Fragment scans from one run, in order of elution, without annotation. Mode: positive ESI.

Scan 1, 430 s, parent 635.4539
335.218 100 | 355.214 65 | 337.208 26 | 356.214 25 | 357.200 21 | 336.228 16 | 319.192 15 | 290.185 14 | 261.104 13 | 319.217 13 | 173.013 13 | 244.869 13 | 322.243 13 | 335.257 13 | 184.072 12 | 207.094 12 | 123.077 12 | 366.243 12 | 373.224 11 | 293.213 11 | 351.173 11 | 323.239 11

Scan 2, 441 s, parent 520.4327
242.284 100 | 243.286 33 | 371.170 17 | 163.153 16 | 196.994 16 | 283.110 15 | 149.021 15 | 164.931 14 | 270.242 14 | 150.973 13 | 184.075 13 | 223.091 12 | 272.112 12 | 184.938 11 | 159.124 10 | 244.300 10 | 100.076 10 | 147.115 10 | 262.038 10 | 161.096 9 | 317.248 9 | 508.292 9

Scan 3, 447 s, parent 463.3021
463.304 100 | 127.041 21 | 175.045 18 | 171.059 17 | 231.135 15 | 111.041 13 | 339.214 12 | 447.292 12 | 137.046 12 | 156.077 12 | 379.199 12 | 202.076 11 | 222.931 11 | 265.276 11 | 330.958 11 | 229.153 11 | 335.195 11 | 121.061 11 | 223.163 10 | 243.118 10 | 247.167 10 | 403.163 10

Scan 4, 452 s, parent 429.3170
429.320 100 | 339.217 24 | 243.143 18 | 321.211 15 | 350.276 15 | 202.107 14 | 403.271 14 | 286.900 13 | 427.455 13 | 261.138 13 | 265.127 13 | 376.251 13 | 264.269 12 | 424.358 12 | 107.095 12 | 325.324 12 | 357.267 12 | 224.058 11 | 333.161 11 | 128.060 10 | 184.887 10 | 189.030 10

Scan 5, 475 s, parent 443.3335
443.333 100 | 340.319 30 | 284.266 27 | 283.258 18 | 132.079 16 | 95.090 15 | 150.057 15 | 156.042 13 | 343.872 12 | 102.090 12 | 182.001 12 | 63.009 11 | 337.236 11 | 300.298 11 | 185.174 11 | 195.993 11 | 219.107 11 | 343.655 10 | 433.410 10 | 311.310 10 | 285.262 10 | 301.291 9

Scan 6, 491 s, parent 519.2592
519.259 100 | 363.173 17 | 160.836 13 | 308.144 11 | 397.372 11 | 184.069 11 | 207.143 11 | 208.082 9 | 463.273 9 | 230.171 9 | 237.181 9 | 303.088 9 | 130.047 9 | 364.181 9 | 307.109 8 | 365.159 8 | 333.316 8 | 516.355 8 | 353.815 8 | 240.062 7 | 337.177 7 | 484.497 7

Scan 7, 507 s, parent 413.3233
413.324 100 | 264.267 32 | 175.043 16 | 202.109 14 | 383.118 12 | 242.276 12 | 153.128 12 | 184.072 11 | 294.249 10 | 102.092 10 | 162.049 10 | 411.387 10 | 267.222 9 | 283.205 9 | 96.091 9 | 191.181 8 | 283.275 8 | 130.122 8 | 373.265 7 | 328.313 6 | 357.140 6 | 411.339 5

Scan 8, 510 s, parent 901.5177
325.273 100 | 326.277 38 | 725.543 14 | 229.075 12 | 899.541 12 | 627.523 11 | 87.042 11 | 512.199 10 | 641.515 10 | 325.129 9 | 383.044 9 | 136.115 9 | 201.088 9 | 471.219 9 | 578.616 9 | 352.959 8 | 371.282 8 | 257.125 8 | 334.755 8 | 462.264 8 | 862.489 8 | 898.510 8

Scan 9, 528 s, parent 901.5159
325.273 100 | 326.278 33 | 157.127 10 | 155.011 8 | 118.090 7 | 217.134 7 | 229.048 7 | 725.551 7 | 181.077 7 | 432.876 7 | 266.154 7 | 486.407 7 | 788.544 7 | 157.154 7 | 262.061 7 | 648.254 7 | 768.466 7 | 839.658 7 | 242.071 6 | 419.343 6 | 105.068 6 | 242.278 6

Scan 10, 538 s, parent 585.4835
585.487 100 | 264.277 14 | 236.218 13 | 251.123 13 | 410.359 12 | 181.117 12 | 183.048 12 | 329.253 12 | 446.296 12 | 497.336 11 | 313.276 11 | 582.279 11 | 495.343 11 | 109.102 10 | 543.346 10 | 583.392 10 | 303.268 10 | 95.083 9 | 124.054 9 | 566.467 9 | 397.214 9 | 439.185 9

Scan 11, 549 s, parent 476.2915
403.203 100 | 347.140 45 | 404.205 39 | 291.077 29 | 459.267 10 | 292.083 9 | 460.255 9 | 473.314 9 | 307.110 8 | 348.146 8 | 187.023 6 | 404.258 6 | 175.016 6 | 275.078 6 | 350.160 6 | 102.090 6 | 155.011 6 | 417.306 6 | 389.307 6 | 192.064 6 | 271.116 6 | 215.048 5

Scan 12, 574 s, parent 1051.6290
537.310 100 | 538.315 63 | 539.313 25 | 548.519 10 | 515.325 9 | 516.340 9 | 432.669 9 | 517.356 8 | 536.177 8 | 535.446 7 | 537.384 7 | 537.223 7 | 554.991 7 | 577.530 7 | 423.338 7 | 1049.356 7 | 555.319 6 | 408.947 6 | 460.270 6 | 553.269 6 | 233.170 6 | 789.498 6

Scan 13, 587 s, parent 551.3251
551.325 100 | 264.270 22 | 278.285 15 | 159.998 12 | 473.309 12 | 181.088 11 | 266.277 11 | 467.266 11 | 166.092 11 | 190.007 11 | 223.080 11 | 249.140 11 | 137.007 10 | 282.273 10 | 435.482 10 | 156.142 10 | 225.037 10 | 115.053 9 | 133.084 9 | 184.069 9 | 232.100 9 | 265.192 9

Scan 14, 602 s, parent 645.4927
645.492 100 | 264.275 22 | 188.112 16 | 643.529 15 | 149.084 13 | 344.245 13 | 623.433 13 | 219.181 12 | 308.232 12 | 533.452 12 | 559.384 12 | 451.324 11 | 596.409 11 | 167.069 11 | 178.109 11 | 278.146 11 | 157.125 11 | 418.262 11 | 643.440 11 | 232.121 11 | 295.188 11 | 433.337 11

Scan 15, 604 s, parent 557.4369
557.438 100 | 457.295 24 | 190.149 16 | 539.386 15 | 524.358 14 | 97.064 14 | 367.129 14 | 384.208 14 | 515.318 14 | 375.164 12 | 117.070 12 | 388.220 12 | 133.082 12 | 219.068 12 | 441.320 12 | 555.423 12 | 396.227 11 | 253.232 11 | 337.152 11 | 113.064 11 | 283.254 11 | 225.088 11

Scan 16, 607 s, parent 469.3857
469.385 100 | 141.130 18 | 467.356 18 | 101.065 14 | 264.276 14 | 117.062 12 | 133.087 12 | 143.033 12 | 142.124 11 | 295.188 11 | 101.095 11 | 254.258 11 | 270.292 11 | 313.292 11 | 369.362 11 | 222.059 11 | 403.351 11 | 149.060 10 | 167.154 10 | 270.249 10 | 347.295 10 | 249.903 10

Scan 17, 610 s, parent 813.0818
184.072 100 | 186.124 33 | 175.134 31 | 215.145 25 | 233.174 17 | 810.615 12 | 255.305 12 | 273.698 12 | 639.744 11 | 371.239 11 | 87.047 10 | 101.096 10 | 616.602 10 | 99.074 10 | 187.124 10 | 244.165 10 | 485.159 10 | 302.205 9 | 331.233 9 | 292.229 9 | 303.213 9 | 231.168 9

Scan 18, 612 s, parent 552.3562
552.356 100 | 550.631 30 | 265.269 22 | 264.269 19 | 123.119 15 | 239.149 15 | 421.794 13 | 295.266 13 | 362.343 12 | 183.116 12 | 273.182 12 | 133.087 11 | 462.401 11 | 87.055 11 | 132.105 11 | 282.289 10 | 283.266 10 | 312.258 10 | 388.217 10 | 283.315 10 | 298.265 10 | 451.375 10

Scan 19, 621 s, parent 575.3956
363.170 100 | 419.234 33 | 307.108 20 | 364.174 18 | 475.298 16 | 420.241 14 | 308.110 11 | 476.294 10 | 252.049 9 | 497.283 7 | 404.209 6 | 411.265 6 | 485.446 5 | 307.169 5 | 308.144 5 | 477.278 5 | 204.070 5 | 365.199 5 | 573.576 5 | 411.765 5 | 573.482 5 | 549.348 5

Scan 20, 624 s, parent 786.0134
184.073 100 | 87.045 42 | 786.013 38 | 782.569 34 | 203.128 28 | 200.121 25 | 783.561 21 | 319.212 20 | 784.041 18 | 204.136 14 | 341.183 14 | 783.051 14 | 185.075 13 | 612.512 12 | 617.512 12 | 200.145 11 | 255.158 11 | 688.625 11 | 115.074 11 | 254.188 11 | 316.722 11 | 385.304 11

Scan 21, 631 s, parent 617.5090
540.005 100 | 615.593 79 | 477.984 78 | 574.315 58 | 455.980 53 | 87.047 50 | 558.007 50 | 129.846 40 | 300.323 40 | 224.096 39 | 393.964 38 | 415.973 38 | 331.189 37 | 185.946 35 | 318.216 35 | 290.934 34 | 198.156 32 | 280.268 32 | 558.867 32 | 227.128 31 | 352.019 31 | 475.996 31

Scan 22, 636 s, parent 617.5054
264.267 100 | 476.003 71 | 540.008 70 | 617.514 70 | 477.984 69 | 263.860 64 | 500.258 59 | 278.945 58 | 315.156 58 | 196.868 57 | 351.967 57 | 558.481 56 | 87.045 55 | 495.056 55 | 336.182 53 | 443.253 53 | 339.291 52 | 219.063 51 | 228.904 51 | 307.113 50 | 571.465 49 | 184.077 48

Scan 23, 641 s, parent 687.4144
687.414 100 | 685.433 27 | 549.483 16 | 550.495 14 | 649.429 14 | 115.086 13 | 269.244 13 | 120.068 11 | 593.393 11 | 650.381 11 | 158.120 10 | 551.506 10 | 405.441 10 | 608.465 10 | 243.155 9 | 533.333 9 | 685.469 9 | 406.290 9 | 481.257 9 | 617.528 9 | 645.362 9 | 397.305 9

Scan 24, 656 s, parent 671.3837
671.386 100 | 313.185 17 | 365.134 12 | 243.137 10 | 173.168 9 | 283.255 9 | 669.701 9 | 368.400 9 | 87.044 9 | 553.430 9 | 669.509 9 | 251.130 9 | 124.088 8 | 279.109 8 | 239.229 8 | 546.386 8 | 553.397 8 | 646.263 8 | 262.213 8 | 573.469 8 | 175.214 8 | 514.543 7

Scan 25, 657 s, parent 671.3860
671.385 100 | 87.043 23 | 475.280 13 | 668.577 13 | 215.142 11 | 144.070 11 | 120.968 11 | 157.132 11 | 264.267 11 | 273.219 10 | 379.289 10 | 468.269 10 | 191.132 10 | 379.165 10 | 319.285 10 | 575.501 9 | 603.525 9 | 616.599 9 | 666.328 9 | 548.680 9 | 538.267 9 | 668.711 9

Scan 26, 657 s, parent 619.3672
619.371 100 | 540.013 57 | 558.025 36 | 477.993 32 | 313.181 28 | 82.031 25 | 539.688 23 | 553.399 23 | 415.971 23 | 292.925 22 | 310.194 20 | 475.986 20 | 269.935 19 | 351.975 19 | 177.122 18 | 362.297 18 | 475.300 17 | 462.715 17 | 111.117 17 | 310.992 17 | 476.109 17 | 617.499 17

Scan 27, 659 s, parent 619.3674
619.368 100 | 477.987 79 | 540.006 66 | 475.988 44 | 264.274 32 | 271.991 30 | 305.294 29 | 505.426 28 | 617.464 28 | 455.984 27 | 612.263 27 | 334.949 27 | 313.194 26 | 290.979 25 | 269.968 25 | 394.020 25 | 554.825 25 | 309.333 24 | 557.497 24 | 558.023 24 | 616.601 24 | 525.272 24

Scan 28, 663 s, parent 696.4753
622.363 100 | 677.436 66 | 552.507 59 | 678.443 53 | 694.623 52 | 215.155 50 | 598.481 49 | 621.414 47 | 87.043 44 | 497.026 44 | 562.552 44 | 145.089 44 | 399.257 43 | 693.642 43 | 186.122 41 | 267.167 41 | 694.873 41 | 553.386 39 | 553.507 39 | 660.412 37 | 694.721 37 | 681.476 37

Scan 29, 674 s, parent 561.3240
559.514 100 | 559.380 52 | 561.329 48 | 310.310 33 | 282.276 32 | 135.045 21 | 515.323 20 | 327.333 18 | 265.120 17 | 414.158 17 | 196.874 16 | 515.357 16 | 123.124 16 | 507.827 16 | 513.325 15 | 289.248 13 | 487.184 13 | 558.557 13 | 403.159 13 | 165.191 12 | 558.426 12 | 559.642 12

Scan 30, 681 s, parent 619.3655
539.998 100 | 619.365 56 | 477.984 32 | 549.312 29 | 262.260 26 | 540.999 26 | 264.264 24 | 203.083 20 | 309.321 20 | 558.007 20 | 331.952 19 | 125.990 18 | 351.966 18 | 362.308 18 | 99.998 18 | 550.303 18 | 172.033 18 | 371.871 18 | 519.377 18 | 558.325 18 | 574.443 18 | 602.014 18

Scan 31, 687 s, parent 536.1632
282.277 100 | 262.251 62 | 281.049 59 | 264.270 32 | 283.283 31 | 299.061 31 | 344.977 25 | 301.051 25 | 221.083 24 | 359.031 21 | 281.291 21 | 149.045 20 | 299.302 18 | 360.026 18 | 300.059 16 | 280.269 15 | 241.098 15 | 534.627 15 | 283.024 15 | 151.042 14 | 220.843 14 | 318.109 14

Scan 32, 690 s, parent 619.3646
619.363 100 | 540.001 87 | 475.996 51 | 558.013 49 | 455.989 40 | 262.255 38 | 477.988 37 | 453.320 35 | 573.361 35 | 269.139 35 | 578.606 34 | 351.966 33 | 242.283 31 | 518.453 30 | 617.489 30 | 167.031 30 | 125.994 28 | 123.996 28 | 291.147 28 | 280.265 27 | 329.993 27 | 393.969 27

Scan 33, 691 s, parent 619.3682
619.365 100 | 477.989 25 | 541.006 25 | 540.006 21 | 262.258 21 | 413.972 20 | 455.987 19 | 393.965 19 | 573.359 19 | 179.068 17 | 491.325 17 | 396.948 16 | 457.992 16 | 204.997 16 | 439.031 16 | 534.356 15 | 284.068 15 | 341.708 15 | 286.936 15 | 447.279 14 | 178.016 14 | 182.132 14

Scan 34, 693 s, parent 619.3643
619.358 100 | 539.999 35 | 184.886 23 | 175.131 17 | 108.086 16 | 123.044 15 | 302.987 15 | 331.950 15 | 471.152 14 | 455.984 14 | 395.968 14 | 264.275 13 | 596.295 13 | 393.974 13 | 151.117 12 | 329.176 12 | 579.393 12 | 416.980 11 | 593.889 11 | 531.422 10 | 617.378 10 | 435.252 10

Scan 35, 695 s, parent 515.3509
515.353 100 | 256.262 27 | 469.334 19 | 87.043 16 | 183.118 15 | 247.244 15 | 151.081 14 | 239.108 14 | 512.414 13 | 444.688 13 | 185.894 13 | 235.092 13 | 469.936 13 | 513.389 13 | 249.808 12 | 283.264 12 | 363.788 12 | 291.001 12 | 512.607 12 | 512.510 12 | 259.041 11 | 182.956 11

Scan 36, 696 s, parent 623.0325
623.027 100 | 619.371 59 | 369.307 51 | 186.124 40 | 621.368 35 | 620.372 29 | 621.413 28 | 540.011 27 | 621.513 23 | 351.307 20 | 115.092 20 | 388.323 19 | 197.075 19 | 419.975 19 | 427.751 19 | 244.164 19 | 607.387 19 | 117.090 17 | 161.079 17 | 370.314 17 | 607.515 17 | 90.978 17

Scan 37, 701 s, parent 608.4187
608.419 100 | 606.418 9 | 305.282 9 | 451.662 7 | 605.387 7 | 267.280 7 | 321.205 7 | 560.662 7 | 590.539 7 | 338.774 7 | 322.267 6 | 323.246 6 | 355.061 6 | 244.126 6 | 604.430 6 | 282.288 6 | 440.519 6 | 87.049 6 | 584.593 6 | 603.820 6 | 283.274 5 | 245.068 5

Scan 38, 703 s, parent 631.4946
474.315 100 | 586.440 53 | 587.442 41 | 530.376 32 | 531.378 30 | 475.316 25 | 418.250 22 | 474.373 19 | 631.502 15 | 419.262 15 | 588.440 15 | 324.201 14 | 530.128 13 | 505.384 13 | 371.366 12 | 193.049 12 | 261.067 12 | 352.295 11 | 130.086 11 | 417.327 11 | 461.316 10 | 586.513 10

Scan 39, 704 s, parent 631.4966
474.312 100 | 586.437 90 | 530.374 39 | 475.319 32 | 531.379 28 | 418.248 23 | 587.438 19 | 419.247 16 | 175.127 12 | 222.199 11 | 305.680 11 | 325.198 11 | 629.581 11 | 215.182 10 | 628.538 10 | 476.322 10 | 588.450 10 | 628.607 10 | 343.041 10 | 358.061 9 | 474.402 9 | 226.948 9

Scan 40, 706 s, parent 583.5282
474.314 100 | 418.249 36 | 530.377 28 | 475.317 19 | 283.263 9 | 247.240 9 | 419.258 8 | 531.389 7 | 153.126 5 | 265.250 4 | 324.209 4 | 177.160 4 | 111.117 4 | 421.987 4 | 362.185 4 | 115.074 3 | 123.117 3 | 283.163 3 | 240.118 3 | 341.709 3 | 529.864 3 | 248.243 3

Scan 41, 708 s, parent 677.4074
677.407 100 | 530.376 19 | 280.255 14 | 631.399 14 | 674.540 13 | 292.297 13 | 510.329 13 | 474.326 12 | 675.640 12 | 281.144 11 | 657.595 11 | 587.437 11 | 439.194 11 | 493.231 11 | 608.499 11 | 310.105 11 | 675.576 11 | 293.298 10 | 404.341 10 | 423.264 10 | 191.104 10 | 282.278 10

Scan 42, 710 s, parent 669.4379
669.438 100 | 87.047 23 | 586.433 16 | 311.291 14 | 534.323 14 | 138.131 13 | 111.123 13 | 667.586 11 | 274.936 11 | 629.359 10 | 146.910 9 | 595.405 9 | 275.266 9 | 429.088 9 | 653.854 9 | 474.305 8 | 412.283 8 | 509.298 8 | 666.403 8 | 666.581 8 | 325.108 8 | 468.879 8

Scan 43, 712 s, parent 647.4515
608.419 100 | 535.333 45 | 591.394 27 | 609.422 16 | 576.499 11 | 644.388 11 | 87.047 10 | 592.410 10 | 608.520 10 | 264.263 9 | 577.506 9 | 536.344 8 | 137.072 8 | 218.105 8 | 115.087 7 | 407.304 7 | 327.218 7 | 489.402 7 | 586.508 7 | 600.995 7 | 363.353 7 | 221.112 7

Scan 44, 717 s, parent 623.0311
623.035 100 | 620.364 91 | 369.316 86 | 393.967 66 | 415.966 60 | 540.006 59 | 115.087 56 | 558.027 51 | 619.369 50 | 538.077 47 | 141.064 43 | 216.932 40 | 340.358 40 | 621.443 38 | 269.938 38 | 583.604 37 | 245.006 37 | 171.115 36 | 112.117 35 | 490.828 35 | 251.162 33 | 97.066 33

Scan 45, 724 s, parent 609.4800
327.228 100 | 328.230 34 | 609.486 25 | 417.233 17 | 606.425 17 | 588.520 15 | 589.153 15 | 117.094 15 | 413.331 15 | 531.231 15 | 184.887 15 | 607.263 14 | 479.263 14 | 243.117 13 | 310.311 13 | 607.478 13 | 473.152 13 | 145.084 12 | 330.408 12 | 567.346 12 | 224.203 12 | 90.976 11

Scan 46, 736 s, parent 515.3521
515.358 100 | 469.314 21 | 256.263 18 | 192.156 15 | 149.024 14 | 259.164 14 | 301.810 13 | 143.131 12 | 351.170 12 | 435.014 12 | 257.263 12 | 283.266 11 | 513.514 11 | 336.748 11 | 357.159 11 | 321.053 11 | 512.358 11 | 272.933 10 | 193.218 10 | 250.183 10 | 229.229 9 | 513.397 9

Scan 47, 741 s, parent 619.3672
619.366 100 | 274.946 46 | 540.009 42 | 264.262 41 | 395.972 37 | 415.981 37 | 573.355 36 | 206.117 35 | 511.444 35 | 331.950 34 | 477.995 34 | 79.996 34 | 489.279 34 | 173.859 33 | 558.010 33 | 198.974 32 | 527.355 32 | 541.013 32 | 326.073 31 | 365.274 30 | 456.012 30 | 348.040 30

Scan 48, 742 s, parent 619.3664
619.364 100 | 477.993 42 | 540.007 33 | 475.993 23 | 393.982 19 | 159.106 18 | 204.977 18 | 582.365 18 | 215.161 18 | 617.421 17 | 413.984 17 | 90.974 16 | 333.959 16 | 415.981 16 | 117.090 15 | 397.032 15 | 574.372 15 | 338.241 15 | 385.226 15 | 575.483 15 | 246.917 15 | 374.964 15

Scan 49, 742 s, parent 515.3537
515.354 100 | 256.263 26 | 195.098 11 | 381.789 10 | 458.332 10 | 485.176 10 | 274.270 10 | 249.184 9 | 194.039 9 | 312.300 8 | 473.006 8 | 283.261 8 | 318.794 8 | 461.764 8 | 257.264 7 | 276.904 7 | 455.337 7 | 284.255 7 | 286.247 7 | 453.777 7 | 513.518 7 | 310.998 7

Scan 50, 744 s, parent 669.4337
669.437 100 | 87.049 18 | 399.230 16 | 206.143 16 | 667.599 16 | 435.283 15 | 462.829 15 | 609.490 14 | 583.465 14 | 603.445 14 | 520.343 14 | 635.498 13 | 666.587 13 | 572.545 13 | 261.170 13 | 503.282 13 | 350.261 13 | 257.939 12 | 524.938 12 | 667.391 12 | 626.988 12 | 303.172 12

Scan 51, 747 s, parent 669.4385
669.442 100 | 328.227 15 | 556.456 14 | 313.198 14 | 169.196 13 | 593.410 13 | 609.489 11 | 198.860 11 | 203.183 10 | 261.181 10 | 295.267 10 | 204.131 10 | 240.248 10 | 433.701 10 | 438.995 10 | 548.969 10 | 325.221 10 | 474.306 10 | 610.488 10 | 293.143 9 | 602.568 9 | 666.672 9

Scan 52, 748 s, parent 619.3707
619.371 100 | 560.498 62 | 540.005 59 | 331.953 52 | 87.046 48 | 526.361 42 | 558.024 42 | 264.849 40 | 89.062 37 | 169.005 36 | 107.965 36 | 250.992 35 | 324.929 35 | 95.087 34 | 465.288 34 | 284.270 31 | 279.222 30 | 295.090 29 | 416.955 29 | 458.325 29 | 264.271 28 | 359.217 28

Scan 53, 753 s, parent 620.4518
560.500 100 | 561.503 40 | 413.977 22 | 393.967 20 | 558.013 19 | 477.993 17 | 476.002 17 | 124.083 14 | 540.001 14 | 562.527 14 | 573.356 14 | 137.069 13 | 431.396 13 | 289.210 13 | 351.336 13 | 353.739 12 | 351.299 12 | 155.040 12 | 287.941 12 | 383.016 12 | 595.646 12 | 618.591 12

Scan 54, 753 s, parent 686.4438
560.499 100 | 561.499 29 | 89.058 14 | 560.587 14 | 282.281 12 | 562.513 11 | 101.068 11 | 113.055 10 | 625.448 10 | 158.122 10 | 117.089 10 | 111.079 10 | 472.418 10 | 684.565 9 | 627.444 9 | 225.114 9 | 274.178 9 | 459.046 8 | 190.198 8 | 683.596 8 | 684.472 8 | 556.340 8

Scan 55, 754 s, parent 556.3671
554.557 100 | 384.001 94 | 183.211 93 | 554.428 92 | 310.311 89 | 202.995 86 | 300.067 86 | 327.201 82 | 166.089 81 | 324.308 79 | 554.396 79 | 226.210 78 | 529.912 78 | 134.090 76 | 237.212 75 | 495.218 75 | 511.371 75 | 203.131 74 | 365.177 71 | 133.088 69 | 305.251 69 | 399.780 69

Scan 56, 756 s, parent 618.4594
560.502 100 | 561.505 35 | 539.995 35 | 616.633 15 | 165.944 15 | 469.508 15 | 558.025 15 | 118.088 14 | 562.501 14 | 286.947 13 | 309.133 13 | 300.895 13 | 563.508 13 | 558.581 12 | 437.883 12 | 560.954 12 | 287.941 12 | 306.949 12 | 476.008 12 | 574.359 12 | 82.943 12 | 527.323 12

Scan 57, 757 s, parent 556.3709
107.106 100 | 177.108 91 | 87.045 88 | 271.257 86 | 177.127 78 | 554.531 78 | 323.143 76 | 158.979 69 | 227.120 65 | 554.360 63 | 535.010 60 | 553.841 59 | 133.089 56 | 205.111 53 | 428.278 53 | 166.192 52 | 245.215 50 | 316.167 50 | 493.669 47 | 537.556 47 | 129.066 45 | 514.529 45

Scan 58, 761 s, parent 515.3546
515.353 100 | 256.260 20 | 166.133 19 | 513.514 13 | 469.305 13 | 288.113 11 | 258.268 11 | 357.139 10 | 143.021 10 | 257.273 10 | 431.224 10 | 501.481 10 | 513.433 10 | 511.206 10 | 512.496 10 | 311.125 9 | 264.283 9 | 363.793 9 | 293.173 9 | 426.785 9 | 512.507 8 | 256.982 8

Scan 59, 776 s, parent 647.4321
264.270 100 | 282.279 33 | 647.436 27 | 283.288 16 | 264.329 15 | 121.103 15 | 134.086 12 | 266.275 12 | 253.281 11 | 133.080 11 | 177.119 11 | 645.497 10 | 263.234 10 | 607.011 9 | 205.103 9 | 292.313 9 | 387.247 9 | 632.653 9 | 604.413 8 | 537.276 8 | 612.612 8 | 210.107 8

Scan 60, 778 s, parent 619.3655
619.368 100 | 540.004 24 | 455.990 21 | 558.020 21 | 616.583 19 | 573.357 16 | 352.946 15 | 353.951 13 | 265.263 11 | 297.923 11 | 371.239 11 | 332.953 11 | 579.349 11 | 188.000 11 | 503.267 10 | 107.085 10 | 561.324 10 | 292.073 10 | 393.999 9 | 540.361 9 | 264.270 9 | 374.194 9

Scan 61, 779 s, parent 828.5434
166.098 100 | 165.114 55 | 167.104 24 | 124.090 20 | 165.935 15 | 192.916 13 | 148.936 13 | 536.551 12 | 123.090 12 | 148.083 12 | 687.444 12 | 291.235 11 | 561.355 11 | 168.119 11 | 105.111 10 | 287.152 10 | 685.433 10 | 167.154 10 | 787.109 10 | 173.120 9 | 47.986 9 | 163.097 8

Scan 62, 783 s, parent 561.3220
561.323 100 | 559.380 30 | 559.508 25 | 515.321 24 | 310.312 13 | 109.098 13 | 411.712 13 | 304.813 12 | 488.513 12 | 517.321 11 | 516.314 11 | 458.259 11 | 515.370 11 | 557.583 10 | 328.121 10 | 282.283 10 | 457.276 10 | 469.329 10 | 450.361 9 | 527.407 9 | 353.022 9 | 559.246 8

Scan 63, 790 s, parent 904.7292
242.285 100 | 663.455 21 | 247.171 17 | 124.091 13 | 243.287 11 | 664.461 11 | 607.389 10 | 608.386 10 | 627.529 9 | 665.458 8 | 904.725 8 | 243.161 8 | 740.502 7 | 137.112 6 | 903.074 6 | 287.009 6 | 235.126 6 | 748.498 6 | 284.906 6 | 762.505 6 | 395.326 5 | 242.130 5

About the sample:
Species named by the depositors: Homo sapiens
Instrument: maXis
Preparation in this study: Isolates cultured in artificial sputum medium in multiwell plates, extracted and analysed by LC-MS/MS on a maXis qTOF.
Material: culture
Medium: artificial sputum medium
Title: CF Strains ASM Media
